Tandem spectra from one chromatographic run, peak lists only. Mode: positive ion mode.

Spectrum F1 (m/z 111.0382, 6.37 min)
79.0192 83
87.0026 80
92.9358 97
94.0642 97
96.0099 81
97.0274 100
99.0074 96
100.0347 19
109.0741 64

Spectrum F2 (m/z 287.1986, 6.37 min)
109.1011 55
123.1146 35
137.1305 26
152.1495 34
157.9890 20
158.9550 29
169.0557 36
173.1381 26
177.1634 26
182.9760 24
197.1341 31
220.9312 34
240.2345 23
253.2233 23
257.9108 16
258.0226 17
265.0081 31
269.2375 20
271.2322 27
285.2762 34
287.1955 100

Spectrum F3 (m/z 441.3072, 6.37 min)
95.0869 24
172.0986 29
183.0943 21
187.0862 18
212.0919 24
251.0956 21
257.9555 24
268.9840 19
281.2227 28
285.2474 17
291.0075 20
295.1492 25
314.1686 21
323.3253 18
325.2262 19
341.1990 19
345.2170 21
363.0906 22
365.1495 24
375.2826 22
381.2763 100
382.2798 54
384.7654 20
385.1944 19
407.3091 18
408.2525 20
417.3604 28
419.1900 27
422.2808 25
424.0311 22
424.3136 22
424.4774 21
437.1873 17
439.2417 17
439.2856 51
441.3015 66

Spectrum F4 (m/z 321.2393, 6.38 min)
81.0663 40
133.1030 31
147.1159 40
165.1650 37
184.0963 35
203.1241 43
213.0803 36
237.1692 32
255.1027 53
255.9861 34
263.1538 35
263.2538 24
277.2166 25
279.9606 9
280.1935 27
281.2660 50
286.2489 37
300.0051 43
303.9085 11
303.9432 9
319.2240 58
321.2352 100

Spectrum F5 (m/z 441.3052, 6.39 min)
89.0693 25
115.1077 28
123.0860 25
135.1053 28
142.9361 19
166.0707 22
178.7812 25
193.1409 23
212.0833 21
227.2069 24
298.2791 23
310.1787 34
313.1724 20
315.1738 24
318.9045 21
341.2689 23
341.9229 24
362.2427 21
363.2536 20
364.1938 23
381.2745 100
382.2834 43
387.1283 22
391.2933 29
399.1671 23
400.0679 25
401.1820 22
402.1661 21
402.2379 21
419.2308 19
420.1634 20
425.2929 19
437.1789 27
438.1926 21
439.1738 19
439.2957 39

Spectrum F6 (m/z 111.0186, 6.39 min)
88.0217 100
97.0079 55
97.0275 48
99.0133 33
109.0160 42

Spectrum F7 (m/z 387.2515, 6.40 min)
102.1112 39
138.0143 56
173.9579 31
180.9434 42
210.0414 49
217.0334 11
224.1518 26
252.1584 40
271.1596 56
272.1724 36
273.7292 11
275.1980 39
275.9603 39
280.0672 25
292.1209 26
309.1712 37
313.1794 52
322.7894 17
323.2646 40
324.3260 74
325.3482 56
328.8284 28
330.1961 25
341.2322 71
349.1769 47
350.3405 44
367.1933 41
369.1616 56
371.1734 23
384.1808 26
385.2645 40
385.3759 31
385.6785 12
387.2492 100

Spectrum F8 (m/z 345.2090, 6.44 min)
91.0558 14
111.1140 25
112.0990 16
114.9691 23
120.0677 20
135.1127 23
147.1160 22
155.1137 22
159.0152 22
163.0723 23
195.0408 17
200.0870 16
209.0572 18
213.0571 18
238.1745 17
240.0250 17
240.2345 19
247.2423 15
263.2410 22
267.2621 23
298.1212 18
302.0193 24
309.1852 33
311.2615 15
325.3247 18
326.3278 25
327.0716 15
327.1896 31
327.2102 34
327.2837 16
327.3305 9
328.1970 37
330.3261 13
333.7130 20
334.0399 16
345.2086 100

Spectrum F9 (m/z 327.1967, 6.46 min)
86.8988 5
91.0549 45
117.0482 39
135.0249 31
135.1150 37
140.0700 39
171.0804 44
183.0943 50
185.0308 43
205.0895 43
217.1886 8
227.0848 50
231.0737 54
254.0750 48
279.1994 35
282.3206 42
285.1568 38
285.2825 50
286.2784 51
293.2023 38
309.1886 78
325.2549 58
325.2907 22
327.1991 100

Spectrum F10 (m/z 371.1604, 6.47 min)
99.0786 27
101.0393 31
105.0671 27
105.9820 24
107.0468 20
107.0715 40
121.0980 29
129.0541 38
130.0361 16
135.1150 23
138.9149 14
154.9305 38
172.1143 29
176.9386 28
208.9604 29
243.0341 24
255.0868 33
273.2228 24
279.2393 19
281.1660 24
284.2679 52
285.1837 28
307.2690 18
308.2979 29
311.3000 24
317.1744 30
317.8616 30
328.2122 34
343.3690 10
345.0065 24
346.2150 55
347.2033 23
352.8118 18
369.1685 64
369.3792 11
371.1599 100

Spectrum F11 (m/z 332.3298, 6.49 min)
91.0580 20
105.0691 20
107.0674 18
119.0850 15
120.9580 21
143.1024 17
149.0570 22
150.8916 11
176.9808 13
193.9594 11
200.9906 24
203.0221 4
205.0097 16
231.1733 17
233.0815 14
240.2682 26
241.2800 11
247.1640 14
249.9282 15
254.2397 18
255.2455 12
272.1493 20
281.7996 13
290.1466 13
316.1448 9
330.3295 14
332.3267 100

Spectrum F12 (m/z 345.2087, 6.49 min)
83.0525 50
91.0520 38
92.0563 38
133.0938 36
134.1048 47
135.0434 42
157.0010 27
161.1015 48
163.0716 43
165.1675 49
165.2084 19
171.0115 94
185.0280 35
199.0450 35
203.1241 47
242.7769 11
249.1808 47
301.1423 20
302.0123 20
302.1470 30
303.1603 48
303.2088 30
305.2198 32
316.1873 57
317.1353 23
325.3300 33
327.1944 58
327.2763 26
328.1689 39
328.2121 24
343.2915 25
345.2092 100

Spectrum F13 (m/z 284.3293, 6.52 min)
80.0476 7
93.0663 8
95.0851 9
101.0594 7
113.0948 6
123.1169 8
135.0436 5
136.0712 8
143.1451 8
152.0540 4
191.1790 8
215.2042 6
241.1291 5
243.1801 6
245.1838 7
247.2269 6
249.2094 7
267.1942 9
267.2332 8
284.3304 100

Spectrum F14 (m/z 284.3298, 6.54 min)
95.0851 7
133.0825 6
136.1130 7
143.1051 6
147.0559 4
162.0656 6
169.1542 5
171.1353 8
185.1257 6
229.2735 6
240.2287 8
246.7458 4
247.2520 7
249.2252 9
265.2578 9
267.3112 5
284.3305 100

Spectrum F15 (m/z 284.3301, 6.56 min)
83.0798 1
103.0757 5
109.1094 8
111.1141 7
131.1174 7
137.1213 7
163.1403 9
166.9404 1
167.1408 5
173.1539 5
185.1634 5
192.1807 7
193.9596 6
196.1920 10
196.8971 5
209.1895 6
211.2099 5
231.2128 5
239.1205 5
241.2123 5
241.8395 5
243.9276 5
243.9494 3
247.2361 6
251.1619 9
256.2630 5
265.1669 5
265.2511 3
279.1498 7
284.3297 100

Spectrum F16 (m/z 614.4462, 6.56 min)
102.0891 40
129.0564 50
135.0712 42
177.1068 30
211.1290 27
227.1231 34
227.2001 73
228.0738 26
228.1399 31
228.2014 59
230.2345 27
232.1266 48
268.1046 25
288.1086 30
288.9224 35
295.1528 33
301.1429 31
319.1532 31
325.2048 27
334.0763 29
337.1026 27
337.2303 31
339.1560 33
339.1621 25
339.1768 43
371.1045 30
419.2309 27
471.1662 27
475.3394 31
485.2771 25
547.3410 35
560.2103 28
561.3825 50
594.4352 26
597.4100 77
614.4402 100

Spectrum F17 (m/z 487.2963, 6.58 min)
85.0977 32
89.0605 83
111.1203 36
125.0967 39
127.1484 43
133.0832 57
133.1007 35
172.0934 35
177.1125 64
177.1608 34
195.1174 43
212.0937 35
239.1726 36
254.0964 37
265.1441 36
273.2228 41
280.0205 43
287.2352 37
315.1814 32
329.2070 32
345.2281 34
371.1651 33
374.1705 48
381.7376 44
389.3373 33
402.2737 43
407.3395 100
407.4030 46
408.1803 37
408.3416 86
410.3600 38
428.1963 50
438.1508 45
443.9707 32
459.2378 34
471.2091 33

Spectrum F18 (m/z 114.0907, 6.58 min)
111.0323 24
114.0909 100

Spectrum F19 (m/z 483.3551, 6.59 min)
89.0580 40
93.0413 55
112.0768 47
149.1265 36
151.1507 47
161.0597 33
169.0828 63
170.1094 40
173.1329 36
173.9290 36
195.1213 36
212.0890 36
226.0427 52
227.1991 100
228.2088 41
240.0774 36
271.2057 49
283.1931 45
293.1547 43
295.1151 35
312.1564 48
312.8452 34
324.3484 38
387.2377 50
405.1896 34
407.3424 44
407.3935 36
412.2307 48
419.2673 38
422.3094 38
423.2659 44
423.3193 81
425.2765 48
474.7846 44
481.3323 43
481.3845 41

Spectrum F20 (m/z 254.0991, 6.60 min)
87.0475 30
96.0879 31
107.0859 23
127.1461 29
139.1118 16
152.0980 17
163.1503 20
165.1574 19
171.1012 23
171.8431 11
172.0931 95
174.0995 20
179.0870 22
194.0703 21
198.0647 17
198.1095 20
211.1925 25
221.1381 28
235.1469 33
236.0165 23
244.1356 21
254.0967 100

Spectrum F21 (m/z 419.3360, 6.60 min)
81.0681 60
93.0700 95
97.0980 46
105.0712 59
109.1042 57
111.0994 57
121.1007 50
122.1065 54
123.1190 58
124.1158 50
133.0961 51
137.1329 58
141.0977 47
149.1349 53
161.1380 49
176.1488 53
177.1622 56
189.1584 56
201.1711 48
204.1813 55
209.1664 53
217.1896 57
227.1949 55
247.1360 52
283.2599 59
299.2738 100
316.2958 85
325.1617 58
337.0221 50
338.3299 58
342.2832 50
359.3051 83
360.2967 51
360.3231 53
365.1517 49
402.1725 58

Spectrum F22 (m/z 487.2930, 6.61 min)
89.0561 23
90.9762 23
112.0779 27
117.0933 19
133.0870 20
140.1477 31
174.0995 24
181.0985 15
201.1683 18
209.1118 23
263.0571 16
291.2314 16
301.2770 16
304.8450 22
316.1238 24
319.2809 19
332.2546 19
357.2242 23
371.2461 16
406.2988 15
407.3322 100
408.1441 17
408.3650 19
410.8273 21
419.2144 29
424.3341 24
426.3020 17
432.1255 16
441.2815 21
442.3512 16
453.3522 19
467.2216 17
469.3424 25
472.3361 21
480.2843 29
485.3448 27

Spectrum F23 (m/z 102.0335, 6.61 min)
79.0175 94
84.9566 18
88.0241 100
95.9476 19
97.0250 53
100.0287 24

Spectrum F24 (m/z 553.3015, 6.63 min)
109.1053 10
133.0824 8
151.9779 8
157.0883 7
159.1230 7
171.1351 8
177.1132 19
181.0905 8
183.1724 7
191.0937 9
193.1796 7
194.0953 8
234.1329 11
250.9099 7
254.1017 7
255.0964 12
268.1111 8
273.1441 9
288.1457 8
289.1454 8
301.1529 8
357.1567 8
371.1581 8
376.0110 12
409.9214 11
416.1593 7
430.1980 8
432.2621 10
473.3420 100
474.3449 25
488.9890 7
527.9953 8
534.3041 7
536.9910 11
538.0096 8
551.3573 40

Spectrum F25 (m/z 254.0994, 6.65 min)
87.0416 46
98.1016 35
169.0920 25
172.0923 51
173.1278 41
194.0787 33
209.0602 32
219.2120 34
240.7988 19
241.1259 16
254.0987 100

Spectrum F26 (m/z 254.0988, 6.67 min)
83.0508 36
87.0416 30
99.9870 19
125.1322 24
150.1186 22
170.0860 29
172.0978 90
174.9819 20
194.0897 17
211.1405 27
212.0138 30
213.1093 17
219.2060 22
225.2234 47
226.2281 26
231.9267 27
237.2213 22
238.1591 13
239.2095 21
239.2341 6
240.9992 20
254.0978 100

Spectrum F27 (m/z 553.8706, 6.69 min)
89.0592 100
117.0878 27
133.0861 50
134.0894 38
144.0737 27
169.1913 25
177.1105 54
210.1077 25
212.2107 25
243.1525 41
254.1012 33
257.2426 38
276.1487 26
294.2071 25
295.6940 27
297.1918 32
316.7357 51
333.1807 37
338.2240 26
357.7580 25
445.2410 25
461.2542 24
474.3517 28
542.8836 59
543.3795 75
543.4783 25
543.5200 25
543.8859 37
545.3616 65
545.8518 74
546.3572 42
551.3544 100
551.3951 75
551.8965 48
552.3567 77
553.8683 71

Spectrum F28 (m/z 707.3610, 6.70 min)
103.0353 4
186.1303 4
191.1129 3
239.0830 3
251.1776 3
270.0742 4
313.2674 3
323.2468 3
331.1706 4
343.2181 4
365.1050 4
375.1903 5
380.3175 3
383.1723 4
424.0927 4
448.0769 3
489.1648 5
499.3696 4
522.7870 5
527.8172 4
556.3492 4
568.2187 5
574.0765 4
587.4147 11
588.4036 4
605.4136 4
606.4214 5
607.4349 8
627.4568 6
628.4831 4
629.4753 3
680.8581 4
703.5250 4
704.8174 6
705.8469 4
707.3620 100

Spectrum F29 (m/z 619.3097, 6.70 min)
89.0562 15
133.0870 17
163.1047 16
171.0805 15
172.0935 19
177.1105 20
239.0897 16
250.9697 15
265.1669 15
287.1410 17
305.1958 15
309.2516 17
313.2744 26
323.2588 29
331.2215 18
342.6512 18
355.1907 15
385.2531 21
396.7507 21
400.3384 15
447.0760 16
457.7821 15
499.3562 72
499.4451 15
500.3801 20
515.3548 18
539.4042 23
540.3037 16
558.0150 16
606.2811 16
608.9222 21
611.8986 18
617.2062 15
617.3149 18
617.4233 19
619.3135 100

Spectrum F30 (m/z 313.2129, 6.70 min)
83.0888 17
109.1011 19
155.1459 6
158.9625 22
174.1126 14
177.0285 15
194.0925 12
223.2153 13
228.0768 7
243.1489 23
251.2344 10
254.1004 16
261.2194 10
272.9503 3
277.9189 22
279.2285 28
295.1903 17
298.2414 11
301.1701 13
307.3772 2
313.2122 100

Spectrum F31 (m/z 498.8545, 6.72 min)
89.0574 80
102.0700 41
111.1162 34
117.0934 33
125.0946 34
133.0830 79
148.0386 41
155.0940 32
159.1045 33
166.0880 38
169.1940 39
177.1117 96
183.0972 33
185.0985 32
189.0383 35
199.1229 32
221.1397 100
222.1415 33
232.1252 31
240.1176 33
243.1477 58
261.2066 31
263.1573 32
281.0863 33
295.6893 40
301.2669 46
309.1911 39
326.1915 33
329.2216 34
333.2159 33
353.2379 36
363.3448 32
369.2458 33
375.2406 31
406.2400 42
497.3322 32

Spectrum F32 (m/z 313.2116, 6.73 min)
119.0874 15
139.0697 8
147.1185 7
179.1802 9
187.0836 15
196.9948 18
215.1866 12
225.8517 9
229.2011 10
231.2099 16
233.2305 13
254.0974 19
269.2191 18
272.1201 16
279.2395 16
280.2503 14
294.2008 10
297.2468 23
298.1866 19
299.0935 12
304.1168 21
311.2090 12
311.3353 5
311.3599 15
313.2124 100

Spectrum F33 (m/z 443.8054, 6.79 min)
85.1033 38
89.0608 46
93.0721 35
102.0671 36
116.1082 38
123.1154 37
131.0879 36
133.0869 100
135.1429 41
144.0746 41
153.1001 36
155.0965 39
166.0926 39
173.1331 41
177.1166 45
178.1122 40
188.1050 38
232.1284 39
250.1927 37
269.2290 37
283.2368 41
294.2073 39
299.2621 37
340.7076 37
351.2005 67
387.1967 43
425.3527 56
433.3137 66
433.8046 37
435.2906 99
436.2891 36
436.8083 41
437.2390 69

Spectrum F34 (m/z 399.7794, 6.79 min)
85.0630 20
89.0592 61
90.0627 22
124.0828 21
131.9817 19
133.0861 47
134.0900 25
144.0746 20
155.0965 23
174.0780 25
177.1078 34
187.1544 22
188.1041 36
189.0411 18
210.1146 31
232.1282 38
232.9756 22
243.0499 21
251.0770 19
296.6932 28
297.6891 20
301.2808 19
307.1747 100
307.2101 19
307.6758 33
327.1258 20
332.2333 20
366.3294 28
381.3148 23
389.2783 21
391.2633 47
391.7655 44
398.2294 20

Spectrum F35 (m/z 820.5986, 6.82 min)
97.0981 8
99.1163 9
101.0634 11
111.1121 11
115.0737 7
117.0892 9
133.0852 31
162.9094 8
169.1920 10
177.1092 17
218.1421 8
223.1501 10
224.1223 8
247.8806 7
257.2478 9
301.2773 8
309.1839 10
314.2078 7
331.1218 8
375.3293 8
376.7633 8
387.1716 7
451.1924 9
455.2383 7
459.2127 7
481.3310 10
649.4475 8
737.3524 7
753.0246 8
775.5071 7
777.4127 7
781.9922 11
803.5632 12
804.6089 10
818.5211 7
820.6017 100

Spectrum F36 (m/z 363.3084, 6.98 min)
80.9518 36
90.0608 4
111.0784 36
133.0847 32
133.1007 35
146.9762 24
149.1265 30
172.9395 32
177.1105 28
187.1433 31
195.1237 48
197.1035 4
197.1817 11
247.0079 22
252.0858 37
271.1207 36
281.2450 100
282.2430 53
282.2729 39
283.2466 27
296.2569 27
301.1943 20
327.2226 45
331.2156 17
344.2722 23
347.1257 29
348.1153 34
361.3277 17
363.3056 83

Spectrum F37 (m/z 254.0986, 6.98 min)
83.0852 9
87.0460 17
151.0994 13
161.1345 17
165.1268 9
170.0783 9
172.0945 100
173.0990 14
180.1447 12
186.1168 5
194.0759 9
195.0936 13
211.0106 19
218.1977 14
235.2059 22
236.2090 14
254.0997 36

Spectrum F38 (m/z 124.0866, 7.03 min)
95.0501 25
124.0856 100

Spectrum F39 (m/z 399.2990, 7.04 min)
83.0238 9
133.0939 8
144.9803 6
149.1314 7
150.1382 7
161.0245 6
187.0890 11
190.1688 8
201.1740 10
223.1738 9
252.2027 9
258.2176 6
277.0083 9
296.3015 10
307.8863 7
311.2906 21
313.1373 6
325.2372 7
325.3985 7
332.1860 7
335.7317 6
339.2046 7
339.2671 91
339.3181 9
340.2665 21
340.3349 7
340.9827 9
356.2969 8
358.1606 8
367.2620 7
373.2100 7
379.3064 8
380.3176 6
384.2628 8
397.2808 15
399.3029 100

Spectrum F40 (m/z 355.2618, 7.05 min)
74.9778 14
115.0864 18
117.0697 17
118.0591 15
130.0883 12
130.1631 7
133.0824 14
141.1096 12
145.8385 13
146.9714 17
171.8537 8
198.2271 13
205.0498 14
215.1895 12
235.2385 18
257.0880 19
273.0916 15
295.2075 13
327.3306 10
331.2940 13
333.2920 12
333.3174 9
336.3001 10
338.3338 14
351.0629 9
351.6740 6
353.2827 13
353.3499 10
355.2664 100

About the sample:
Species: Homo sapiens
Instrument: maXis
Sample: time: week 0; clinical group: healthy; material: skin swab, Arm; treatment: personal products before study; method: C18 positive ESI, maXis Q-TOF
Data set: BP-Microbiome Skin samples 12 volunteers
